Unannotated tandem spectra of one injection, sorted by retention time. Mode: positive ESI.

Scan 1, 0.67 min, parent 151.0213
66.0190 | 44
66.0577 | 4
67.0173 | 9
68.0162 | 8
68.9822 | 100
69.9839 | 8
70.9785 | 8
81.0698 | 4
82.0151 | 30
84.0172 | 6
86.9929 | 39
87.9911 | 13
88.9865 | 12
96.9896 | 22
100.0251 | 10
105.0021 | 5
110.0072 | 54
111.0130 | 9
112.0050 | 8
128.0195 | 38
129.0188 | 8
130.0191 | 8

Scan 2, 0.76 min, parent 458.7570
122.9248 | 100
206.8854 | 42
208.8860 | 6
290.8532 | 12

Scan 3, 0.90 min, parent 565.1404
325.0704 | 20
379.0828 | 26
391.0788 | 19
397.0924 | 22
409.0923 | 77
410.1000 | 15
415.1062 | 15
421.0909 | 17
427.1014 | 100
428.1019 | 22
433.0918 | 15
439.1075 | 13
445.1125 | 43
451.1069 | 13
457.1125 | 47
458.1256 | 12
469.1097 | 40
475.1197 | 14
481.1122 | 31
493.1220 | 25
499.1255 | 28
511.1227 | 68
511.1848 | 29
512.1274 | 15
529.1381 | 69
530.1419 | 17
547.1385 | 49
548.1566 | 12

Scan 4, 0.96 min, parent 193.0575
60.0553 | 6
68.9964 | 10
73.0662 | 12
83.0491 | 100
85.0274 | 5
101.0590 | 63
105.0166 | 6
111.0438 | 21
129.0572 | 22
177.0679 | 6

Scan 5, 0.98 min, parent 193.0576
68.9981 | 9
73.0636 | 27
83.0493 | 100
85.0278 | 6
87.0094 | 12
101.0603 | 58
109.0357 | 7
111.0090 | 15
111.0451 | 32
129.0544 | 33
130.0655 | 7
135.0398 | 5

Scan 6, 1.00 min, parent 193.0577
55.0528 | 7
73.0636 | 13
83.0490 | 100
84.0521 | 6
87.0122 | 6
101.0594 | 54
111.0108 | 5
111.0481 | 23
129.0551 | 23
147.0877 | 4

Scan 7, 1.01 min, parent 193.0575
73.0628 | 15
83.0488 | 100
87.0149 | 7
101.0591 | 37
102.0573 | 6
111.0478 | 19
129.0541 | 18
135.0416 | 4

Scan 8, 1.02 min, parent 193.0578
55.0487 | 5
68.9980 | 7
73.0659 | 8
81.0315 | 7
83.0495 | 100
84.0491 | 6
84.0688 | 6
85.0292 | 6
87.0074 | 7
99.8504 | 16
101.0595 | 57
105.0220 | 6
111.0030 | 10
111.0441 | 36
129.0553 | 20

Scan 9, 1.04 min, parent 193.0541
69.0354 | 6
73.0634 | 15
83.0497 | 100
84.0473 | 7
87.0102 | 5
96.0424 | 7
101.0591 | 36
111.0429 | 23
129.0513 | 18
147.0633 | 7

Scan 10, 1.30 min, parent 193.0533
69.0020 | 5
73.0682 | 9
83.0481 | 100
85.0279 | 8
87.0085 | 7
101.0599 | 36
111.0418 | 35
129.0575 | 28

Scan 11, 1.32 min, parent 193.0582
69.0320 | 10
73.0650 | 9
83.0497 | 100
84.0519 | 5
85.0599 | 6
87.0057 | 12
101.0592 | 46
102.0642 | 5
105.0165 | 8
111.0444 | 16
129.0544 | 23
130.0560 | 6

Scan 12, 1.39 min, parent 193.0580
73.0648 | 15
83.0489 | 100
87.0077 | 10
101.0600 | 59
102.0645 | 5
108.9171 | 11
111.0445 | 30
113.0712 | 5
129.0548 | 33

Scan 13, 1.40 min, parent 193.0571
73.0652 | 14
83.0489 | 100
85.0319 | 4
87.0079 | 10
101.0590 | 49
111.0435 | 35
129.0545 | 24
130.0576 | 4

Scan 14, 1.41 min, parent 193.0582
73.0665 | 10
83.0493 | 100
85.0244 | 6
87.0102 | 10
101.0592 | 43
102.0616 | 5
105.0169 | 6
111.0442 | 29
129.0541 | 18

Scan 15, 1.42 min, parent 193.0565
55.0576 | 6
59.0540 | 4
65.0386 | 7
73.0648 | 22
74.0662 | 5
83.0489 | 100
87.0081 | 8
101.0589 | 79
105.0193 | 6
111.0416 | 40
129.0549 | 29
130.0605 | 4

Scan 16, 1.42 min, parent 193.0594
68.9952 | 5
71.0565 | 5
73.0652 | 23
83.0490 | 100
84.0525 | 4
87.0151 | 6
101.0596 | 41
105.0170 | 6
111.0419 | 37
129.0543 | 29

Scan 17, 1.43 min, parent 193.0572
73.0653 | 27
83.0476 | 100
84.0552 | 5
87.0127 | 11
101.0609 | 61
102.0631 | 6
111.0452 | 24
112.0448 | 8
129.0559 | 35
147.0625 | 8

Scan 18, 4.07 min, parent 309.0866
69.0312 | 11
91.0544 | 6
119.0477 | 13
147.0441 | 100
148.0498 | 11
196.9499 | 4

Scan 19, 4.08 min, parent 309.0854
69.0335 | 15
119.0509 | 19
127.0384 | 5
145.1085 | 4
147.0447 | 100
148.0485 | 18

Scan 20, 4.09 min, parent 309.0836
69.0317 | 11
91.0522 | 8
119.0485 | 12
127.0378 | 5
147.0437 | 100
148.0509 | 10

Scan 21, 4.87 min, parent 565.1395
325.0773 | 16
337.0760 | 12
379.0796 | 13
397.0923 | 18
409.0905 | 68
410.0919 | 21
411.0958 | 13
415.1036 | 11
421.1153 | 13
427.1014 | 100
428.1080 | 24
439.1029 | 14
445.1103 | 31
457.1056 | 29
469.1101 | 33
475.1131 | 20
481.1168 | 18
482.1164 | 12
493.0994 | 22
499.1198 | 32
511.1203 | 67
511.2000 | 13
512.1349 | 17
529.1262 | 54
530.1262 | 25
547.1426 | 36
547.2050 | 21
548.1506 | 11

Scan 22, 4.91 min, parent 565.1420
307.0632 | 14
325.0736 | 17
355.0810 | 14
379.0841 | 43
391.0765 | 34
397.0897 | 36
409.0912 | 88
410.0948 | 34
415.0978 | 14
427.1006 | 100
428.1098 | 21
439.0871 | 15
445.1136 | 32
457.1105 | 31
469.1205 | 41
475.1036 | 15
481.1130 | 28
493.1116 | 36
499.1177 | 36
500.1286 | 12
511.1256 | 64
512.1175 | 17
512.1574 | 21
529.1262 | 62
530.1426 | 14
530.2048 | 18
547.1415 | 55
548.1474 | 20

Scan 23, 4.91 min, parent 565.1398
325.0786 | 13
337.0801 | 17
379.0829 | 30
391.0763 | 34
397.0876 | 28
409.0880 | 71
410.0887 | 22
410.1410 | 12
427.1028 | 100
428.1177 | 16
433.0848 | 14
439.1116 | 13
445.1091 | 33
446.1177 | 12
457.1068 | 26
469.1119 | 35
470.1165 | 13
475.1059 | 15
481.1099 | 54
493.1103 | 39
494.1241 | 11
499.1245 | 48
500.1394 | 13
511.1211 | 66
512.1264 | 19
529.1335 | 70
530.1395 | 20
547.1396 | 43

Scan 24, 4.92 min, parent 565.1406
325.0650 | 22
349.0640 | 23
355.0755 | 16
379.0847 | 51
391.0783 | 29
397.0956 | 39
409.0914 | 82
410.0971 | 38
415.0950 | 16
427.0991 | 94
428.1041 | 34
433.1026 | 16
439.1048 | 16
445.1069 | 49
457.1179 | 28
469.1069 | 32
475.1183 | 21
481.1069 | 41
482.1237 | 17
493.1138 | 30
499.1235 | 38
500.1200 | 19
501.1479 | 19
511.1206 | 91
512.1337 | 38
529.1334 | 100
530.1341 | 33
547.1420 | 66

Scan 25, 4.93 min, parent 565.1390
325.0586 | 15
325.0887 | 16
337.0723 | 23
355.0792 | 16
379.0793 | 42
391.0811 | 32
397.0887 | 21
409.0890 | 84
410.0936 | 37
415.1074 | 17
427.1037 | 100
428.1028 | 25
439.1058 | 15
445.1079 | 28
446.1172 | 14
457.1066 | 26
469.1119 | 28
475.1183 | 24
481.1128 | 31
493.1050 | 31
499.1230 | 32
500.1196 | 19
511.1231 | 77
512.1440 | 27
529.1309 | 84
530.1402 | 23
547.1416 | 46
548.1492 | 19

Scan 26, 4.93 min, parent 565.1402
325.0654 | 19
337.0771 | 15
355.0744 | 15
379.0843 | 46
391.0776 | 33
397.0912 | 32
409.0919 | 87
410.0940 | 33
415.1018 | 18
421.0903 | 14
427.0981 | 89
428.1066 | 31
439.1052 | 15
445.1063 | 45
451.0939 | 18
457.1148 | 30
457.1797 | 15
469.1102 | 37
481.1114 | 49
493.1151 | 36
499.1242 | 34
511.1267 | 77
512.1242 | 20
529.1321 | 100
530.1299 | 17
547.1492 | 55
548.1464 | 22
565.1393 | 20

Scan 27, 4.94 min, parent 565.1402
325.0699 | 14
355.0828 | 20
379.0833 | 33
391.0773 | 24
397.0902 | 23
409.0868 | 100
410.0931 | 13
427.0974 | 99
428.1071 | 28
439.0917 | 16
445.1100 | 29
451.0918 | 23
457.1029 | 32
469.1068 | 48
470.1069 | 15
475.1150 | 15
481.1127 | 44
482.1125 | 15
493.1153 | 27
499.1205 | 36
500.1381 | 16
511.1240 | 80
512.1266 | 25
513.1291 | 15
529.1334 | 80
530.1309 | 25
547.1468 | 42
548.1410 | 17

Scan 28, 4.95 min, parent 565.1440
325.0691 | 23
337.0733 | 20
355.0811 | 21
379.0796 | 48
391.0791 | 16
397.0948 | 44
409.0940 | 71
410.0988 | 23
421.0921 | 14
427.1026 | 100
428.0982 | 24
445.1140 | 35
446.1118 | 14
457.1069 | 26
458.1163 | 14
469.1104 | 35
475.1124 | 20
481.1111 | 33
493.1068 | 21
499.1256 | 30
500.1162 | 15
511.1238 | 66
512.1245 | 25
529.1401 | 67
530.1262 | 33
547.1434 | 52
548.1540 | 15
565.1509 | 18

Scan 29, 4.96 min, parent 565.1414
325.0624 | 25
379.0761 | 37
380.0858 | 17
391.0803 | 20
397.0936 | 32
409.0896 | 69
410.0954 | 17
415.0969 | 14
427.1017 | 97
428.1078 | 32
433.0843 | 15
439.1023 | 17
445.1070 | 35
446.1085 | 14
451.1036 | 24
457.1096 | 42
469.1128 | 31
475.1125 | 27
481.1103 | 23
493.1067 | 27
499.1267 | 39
500.1200 | 18
511.1219 | 78
512.1284 | 23
529.1331 | 100
530.1382 | 29
547.1481 | 52
548.1453 | 15

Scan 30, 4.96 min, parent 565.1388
325.0723 | 23
355.0862 | 18
379.0838 | 36
391.0808 | 17
397.0934 | 19
403.0806 | 12
409.0926 | 74
410.0894 | 16
415.1029 | 18
427.0993 | 100
428.1098 | 24
433.0846 | 14
439.0959 | 19
445.1135 | 43
446.1077 | 12
451.0997 | 16
457.1118 | 39
469.1123 | 37
475.1118 | 15
481.1133 | 31
493.1064 | 21
499.1227 | 31
511.1218 | 62
512.1237 | 24
529.1332 | 55
530.1413 | 21
547.1357 | 53
548.1494 | 14

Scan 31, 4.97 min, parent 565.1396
325.0713 | 22
337.0645 | 18
355.0855 | 19
379.0822 | 34
391.0866 | 16
397.0870 | 25
409.0926 | 76
410.0945 | 25
415.1049 | 18
421.0934 | 17
427.0990 | 100
428.1061 | 23
439.1021 | 16
445.1080 | 49
451.0995 | 21
457.1124 | 41
469.1118 | 33
475.1163 | 17
481.1114 | 36
493.1125 | 30
499.1165 | 48
511.1225 | 94
512.1196 | 24
529.1349 | 75
530.1445 | 25
547.1393 | 60
548.1475 | 25
565.1453 | 18

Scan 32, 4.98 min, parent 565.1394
325.0683 | 22
355.0758 | 14
379.0797 | 39
380.0875 | 12
391.0822 | 13
397.0925 | 22
409.0898 | 74
410.0968 | 13
415.0945 | 14
421.0938 | 17
427.1023 | 100
428.1082 | 22
433.0909 | 12
439.1010 | 17
445.1104 | 41
451.0984 | 15
457.1143 | 32
469.1106 | 36
470.1135 | 13
475.1040 | 15
481.1118 | 34
493.1106 | 33
499.1226 | 42
511.1246 | 69
512.1244 | 22
529.1326 | 78
530.1398 | 26
547.1477 | 57

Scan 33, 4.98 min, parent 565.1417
325.0657 | 19
337.0703 | 15
355.0771 | 12
379.0820 | 33
391.0785 | 20
397.0913 | 31
409.0893 | 63
410.0912 | 15
415.1040 | 12
427.0993 | 100
428.1032 | 20
439.0949 | 14
445.1111 | 45
446.1100 | 11
451.1020 | 23
457.1109 | 24
469.1180 | 32
481.1071 | 31
493.1172 | 29
494.1248 | 11
499.1192 | 44
500.1204 | 13
511.1166 | 71
512.1242 | 25
529.1328 | 81
530.1354 | 19
547.1441 | 46
548.1486 | 16

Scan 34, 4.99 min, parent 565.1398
325.0703 | 19
355.0790 | 16
379.0824 | 35
391.0790 | 28
397.0901 | 44
409.0887 | 73
410.1003 | 22
415.1030 | 17
427.1011 | 100
428.1057 | 30
439.1036 | 22
445.1135 | 47
451.1063 | 22
457.1123 | 47
458.1180 | 14
469.1096 | 48
470.1110 | 15
475.1182 | 16
481.1076 | 37
493.1140 | 36
499.1223 | 47
500.1238 | 16
511.1203 | 73
512.1198 | 26
529.1328 | 98
530.1405 | 25
547.1421 | 67
548.1429 | 19

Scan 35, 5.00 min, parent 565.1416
325.0678 | 17
337.0708 | 17
349.0680 | 10
355.0895 | 11
379.0828 | 35
380.0806 | 10
391.0822 | 18
397.0959 | 28
409.0888 | 75
410.0952 | 25
427.1028 | 100
428.1071 | 26
439.1045 | 15
445.1125 | 34
451.1064 | 18
457.1137 | 39
469.1124 | 33
475.1081 | 19
481.1122 | 27
482.1188 | 10
493.1157 | 24
499.1242 | 37
511.1212 | 74
512.1277 | 22
529.1309 | 70
530.1403 | 22
547.1448 | 50
548.1473 | 13

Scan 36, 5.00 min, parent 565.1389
325.0696 | 16
337.0694 | 14
355.0869 | 11
379.0796 | 37
391.0794 | 20
397.0877 | 33
409.0915 | 91
410.0922 | 24
427.1019 | 100
428.1047 | 25
433.0839 | 13
439.0983 | 12
445.1089 | 38
451.1014 | 15
457.1101 | 30
469.1103 | 30
475.1188 | 14
481.1055 | 40
482.1135 | 13
493.1113 | 29
499.1262 | 40
500.1211 | 14
511.1212 | 68
512.1279 | 23
529.1328 | 74
530.1389 | 26
547.1448 | 44
548.1429 | 19

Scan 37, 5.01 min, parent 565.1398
325.0697 | 23
355.0851 | 13
379.0796 | 43
391.0770 | 22
397.0887 | 29
409.0934 | 84
410.0934 | 26
415.1027 | 16
427.1005 | 100
428.1054 | 23
439.1000 | 17
445.1092 | 36
446.1155 | 13
451.1019 | 15
457.1111 | 38
469.1102 | 36
475.1152 | 17
481.1107 | 29
482.1164 | 12
493.1134 | 30
499.1216 | 35
500.1273 | 13
511.1216 | 85
512.1271 | 15
529.1332 | 87
530.1382 | 21
547.1434 | 50
548.1471 | 17

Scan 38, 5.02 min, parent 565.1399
325.0691 | 19
337.0673 | 14
355.0809 | 12
379.0789 | 38
380.0824 | 10
391.0789 | 27
397.0933 | 22
409.0908 | 77
410.0972 | 22
427.1021 | 100
428.1024 | 26
433.0916 | 10
439.1011 | 11
445.1118 | 35
451.1041 | 16
457.1130 | 29
469.1140 | 23
475.1123 | 15
481.1165 | 34
482.1218 | 11
493.1103 | 22
499.1216 | 31
511.1212 | 67
512.1275 | 24
529.1345 | 81
530.1307 | 23
547.1390 | 48
548.1445 | 12

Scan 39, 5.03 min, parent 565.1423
325.0715 | 17
337.0744 | 10
355.0809 | 13
379.0831 | 35
391.0819 | 20
397.0970 | 16
409.0919 | 79
410.0902 | 20
415.1007 | 10
427.1028 | 100
428.1049 | 23
439.0969 | 14
445.1104 | 36
457.1125 | 27
458.1141 | 10
469.1090 | 25
475.1133 | 15
481.1116 | 39
482.1143 | 12
493.1157 | 15
499.1268 | 34
500.1272 | 11
511.1200 | 76
512.1252 | 19
529.1335 | 65
530.1378 | 20
547.1443 | 42
548.1484 | 16

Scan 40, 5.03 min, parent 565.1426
325.0702 | 15
337.0695 | 11
355.0790 | 11
379.0805 | 45
391.0820 | 17
397.0912 | 21
409.0895 | 94
410.0965 | 18
415.0983 | 14
427.1003 | 100
428.1034 | 32
433.0841 | 12
439.1010 | 14
445.1106 | 29
446.1136 | 13
451.1013 | 12
457.1111 | 28
469.1099 | 27
475.1143 | 19
481.1120 | 39
493.1130 | 23
499.1242 | 40
511.1194 | 78
512.1298 | 23
529.1340 | 71
530.1309 | 26
547.1437 | 40
548.1500 | 15

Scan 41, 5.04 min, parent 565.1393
325.0683 | 10
337.0682 | 9
355.0764 | 12
379.0794 | 34
391.0817 | 16
397.0955 | 15
409.0920 | 74
410.0959 | 16
415.1037 | 10
427.0991 | 100
428.1053 | 22
433.0862 | 10
445.1076 | 24
451.1020 | 11
457.1124 | 20
469.1078 | 18
475.1177 | 18
481.1108 | 26
493.1082 | 17
499.1195 | 29
500.1228 | 9
511.1243 | 66
512.1244 | 19
529.1311 | 66
530.1403 | 17
547.1443 | 41
548.1424 | 15
565.1477 | 20

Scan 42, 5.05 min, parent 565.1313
325.0685 | 10
355.0826 | 10
379.0775 | 34
391.0816 | 20
397.0932 | 16
409.0894 | 78
410.0978 | 21
415.1029 | 12
427.1005 | 100
428.1062 | 21
433.0929 | 9
439.1031 | 9
445.1095 | 24
451.0963 | 8
457.1074 | 23
469.1126 | 20
475.1191 | 15
481.1143 | 23
482.1169 | 9
493.1146 | 18
499.1289 | 26
500.1344 | 8
511.1203 | 82
512.1270 | 15
529.1309 | 61
530.1367 | 23
547.1451 | 40
548.1552 | 12

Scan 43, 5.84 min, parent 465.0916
85.0283 | 14
303.0480 | 100
304.0514 | 21
305.0547 | 5

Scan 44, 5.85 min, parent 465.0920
85.0293 | 10
127.0387 | 7
303.0514 | 100
304.0530 | 16

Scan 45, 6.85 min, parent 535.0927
69.0349 | 4
73.0426 | 5
81.0328 | 12
85.0257 | 9
97.0268 | 9
105.0195 | 7
109.0293 | 9
127.0392 | 13
145.0462 | 9
159.0312 | 8
213.0715 | 5
231.0538 | 6
287.0547 | 100
288.0560 | 19
289.0585 | 5

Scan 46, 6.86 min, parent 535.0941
85.0275 | 15
105.0168 | 6
109.0291 | 11
127.0402 | 14
145.0485 | 7
159.0274 | 10
231.0481 | 6
287.0530 | 100
288.0556 | 17

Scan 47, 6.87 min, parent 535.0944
81.0336 | 5
85.0281 | 10
105.0198 | 5
109.0276 | 6
127.0401 | 21
145.0493 | 8
159.0304 | 7
231.0475 | 5
287.0558 | 100
288.0575 | 22

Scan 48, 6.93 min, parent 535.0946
85.0282 | 9
105.0185 | 4
109.0278 | 7
127.0377 | 17
145.0478 | 5
159.0285 | 7
287.0544 | 100
288.0579 | 21

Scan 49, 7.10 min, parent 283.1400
83.0498 | 11
95.0122 | 100
95.0838 | 10
96.0139 | 6
119.0906 | 5
120.0888 | 5
123.0871 | 5
131.0892 | 4
137.0954 | 70
138.1001 | 7
147.0827 | 13
159.0957 | 6
161.0580 | 19
162.0728 | 6
165.0894 | 15
173.1302 | 4
186.9952 | 6
193.0809 | 11
235.1345 | 5
264.1269 | 6

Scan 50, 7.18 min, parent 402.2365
119.0822 | 12
161.1057 | 11
177.1209 | 8
215.1335 | 9
239.1892 | 9
247.2095 | 12
257.1887 | 31
258.2018 | 9
261.1757 | 8
263.1691 | 8
267.1795 | 8
275.1970 | 48
285.1817 | 50
286.1880 | 13
303.1954 | 100
304.1976 | 31
313.1869 | 13
314.1850 | 9
321.2069 | 62
322.2061 | 18
331.1837 | 30
331.2556 | 10
332.1938 | 11
347.2010 | 10
349.2003 | 29
350.2026 | 8
367.2082 | 11
367.2560 | 8

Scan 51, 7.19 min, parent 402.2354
93.0663 | 9
169.1333 | 8
175.1162 | 7
180.1017 | 7
189.0963 | 8
189.1275 | 13
205.1230 | 10
229.1978 | 13
237.1601 | 8
257.1882 | 24
259.1742 | 7
275.1983 | 50
276.1996 | 18
285.1880 | 30
286.1887 | 10
293.2135 | 8
303.1967 | 100
304.1990 | 30
313.1793 | 29
315.1849 | 11
321.2063 | 61
322.2011 | 16
331.1906 | 28
331.2529 | 10
332.2001 | 8
349.2024 | 25
367.2103 | 25
367.2626 | 11

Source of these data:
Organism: Eremophila macmillaniana
MS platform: micrOTOF-Q II
Study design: Leaf extracts of 291 species and subspecies of the plant tribe Myoporeae, mainly Eremophila, were profiled by untargeted LC-MS/MS to build a molecular network of chemical diversity. Samples are grouped by phylogenetic clade, leaf traits, pollination, distribution and traditional use. Pooled QC samples are included.
Sample: setting: eremean; phylogenetic clade: h11; material: leaf extract
Study: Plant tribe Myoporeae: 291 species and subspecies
